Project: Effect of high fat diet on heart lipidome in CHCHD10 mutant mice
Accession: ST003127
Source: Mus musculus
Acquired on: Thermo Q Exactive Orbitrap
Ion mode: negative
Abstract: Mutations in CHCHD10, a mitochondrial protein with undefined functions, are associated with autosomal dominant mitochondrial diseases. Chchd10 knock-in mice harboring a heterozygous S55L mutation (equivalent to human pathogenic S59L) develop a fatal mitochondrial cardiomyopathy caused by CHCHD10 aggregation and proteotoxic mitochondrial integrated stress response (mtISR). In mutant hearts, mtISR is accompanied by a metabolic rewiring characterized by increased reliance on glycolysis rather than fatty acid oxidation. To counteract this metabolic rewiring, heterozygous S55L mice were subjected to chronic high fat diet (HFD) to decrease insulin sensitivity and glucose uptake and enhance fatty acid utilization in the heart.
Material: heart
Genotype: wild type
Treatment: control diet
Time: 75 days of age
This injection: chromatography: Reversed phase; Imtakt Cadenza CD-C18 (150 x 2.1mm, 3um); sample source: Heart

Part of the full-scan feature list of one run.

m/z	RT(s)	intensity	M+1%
516.4183	907	1.0e5	-
973.5927	907	8.9e4	-
887.4600	907	7.8e4	67
1041.4291	907	5.5e4	-
969.4799	907	5.4e4	-
1557.0155	907	5.2e4	133
838.4920	907	5.1e4	-
833.5530	907	5.0e4	-
595.4388	907	4.9e4	-
916.4656	908	4.6e5	-
1596.0007	908	3.4e5	93
543.4379	908	3.2e5	44
764.5236	908	2.4e5	45
973.4418	908	1.7e5	59
918.4745	908	8.3e4	-
634.8817	908	7.4e4	46
1045.4213	908	6.6e4	35
340.2026	908	5.3e4	-
1475.0600	908	4.9e4	123
984.4539	909	2.2e5	-
990.4684	909	2.1e5	56
934.4381	909	1.2e5	-
931.4355	909	1.2e5	-
933.4493	909	9.5e4	-
1052.4397	909	8.0e4	63
594.4345	909	5.5e4	-
785.9211	909	4.7e4	-
995.5754	909	4.4e4	-
939.4720	910	2.0e5	-
765.5766	910	1.0e5	42
912.4534	910	9.9e4	59
1007.4614	910	6.5e4	78
347.0393	910	6.4e4	-
1058.4568	910	6.3e4	63
517.4229	910	5.7e4	-
886.4873	910	5.5e4	-
242.1755	910	5.1e4	-
832.5138	911	3.3e5	-
868.5299	911	2.5e5	-
792.5091	911	2.2e5	32
